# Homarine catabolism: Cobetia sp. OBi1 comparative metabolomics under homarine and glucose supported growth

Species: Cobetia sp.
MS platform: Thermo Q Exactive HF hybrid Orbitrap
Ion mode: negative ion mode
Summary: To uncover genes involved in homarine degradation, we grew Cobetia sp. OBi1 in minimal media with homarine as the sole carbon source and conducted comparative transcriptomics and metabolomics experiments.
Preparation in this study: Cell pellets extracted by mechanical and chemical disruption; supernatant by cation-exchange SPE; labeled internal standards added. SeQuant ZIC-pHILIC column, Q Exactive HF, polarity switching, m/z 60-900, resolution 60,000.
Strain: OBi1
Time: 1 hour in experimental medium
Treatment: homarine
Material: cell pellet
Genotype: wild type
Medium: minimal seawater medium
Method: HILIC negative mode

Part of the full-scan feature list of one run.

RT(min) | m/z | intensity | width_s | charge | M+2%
0.09 | 63.991 | 2.7e5 | 4 | - | -
0.09 | 99.925 | 2.4e5 | 4 | - | -
0.09 | 98.965 | 1.7e5 | 4 | - | -
0.09 | 62.984 | 1.4e5 | 4 | - | -
0.09 | 115.920 | 7.1e4 | 5 | - | -
0.10 | 88.987 | 2.9e5 | 4 | - | -
0.10 | 100.984 | 2.9e5 | 18 | - | -
0.10 | 110.035 | 2.9e5 | 3 | - | -
0.10 | 105.045 | 2.8e5 | 3 | - | -
0.10 | 97.040 | 2.5e5 | 3 | - | -
0.10 | 121.051 | 2.4e5 | 3 | - | -
0.10 | 111.055 | 2.3e5 | 3 | - | -
0.10 | 157.051 | 2.2e5 | 3 | - | -
0.10 | 69.008 | 2.2e5 | 4 | - | -
0.10 | 130.040 | 2.2e5 | 3 | - | -
0.10 | 123.055 | 2.2e5 | 4 | - | -
0.10 | 118.040 | 2.2e5 | 3 | - | -
0.10 | 65.997 | 2.2e5 | 3 | - | -
0.10 | 93.008 | 2.2e5 | 3 | - | -
0.10 | 133.051 | 2.1e5 | 3 | - | -
0.10 | 111.019 | 2.1e5 | 3 | - | -
0.10 | 121.040 | 2.0e5 | 3 | - | -
0.10 | 96.008 | 2.0e5 | 45 | - | -
0.10 | 114.019 | 2.0e5 | 17 | - | -
0.10 | 159.067 | 2.0e5 | 3 | - | -
0.10 | 128.009 | 1.9e5 | 18 | - | -
0.10 | 171.067 | 1.8e5 | 3 | - | -
0.10 | 138.066 | 1.8e5 | 3 | - | -
0.10 | 137.035 | 1.8e5 | 5 | - | -
0.10 | 76.003 | 1.7e5 | 4 | - | -
0.10 | 149.046 | 1.7e5 | 3 | - | -
0.10 | 147.067 | 1.5e5 | 3 | - | -
0.10 | 96.056 | 1.5e5 | 3 | - | -
0.10 | 186.078 | 1.3e5 | 3 | - | -
0.10 | 177.077 | 1.2e5 | 3 | - | -
0.10 | 67.029 | 1.2e5 | 3 | - | -
0.10 | 84.019 | 1.1e5 | 6 | - | -
0.10 | 94.029 | 1.1e5 | 3 | - | -
0.10 | 89.023 | 1.0e5 | 38 | - | -
0.10 | 161.046 | 9.9e4 | 3 | - | -
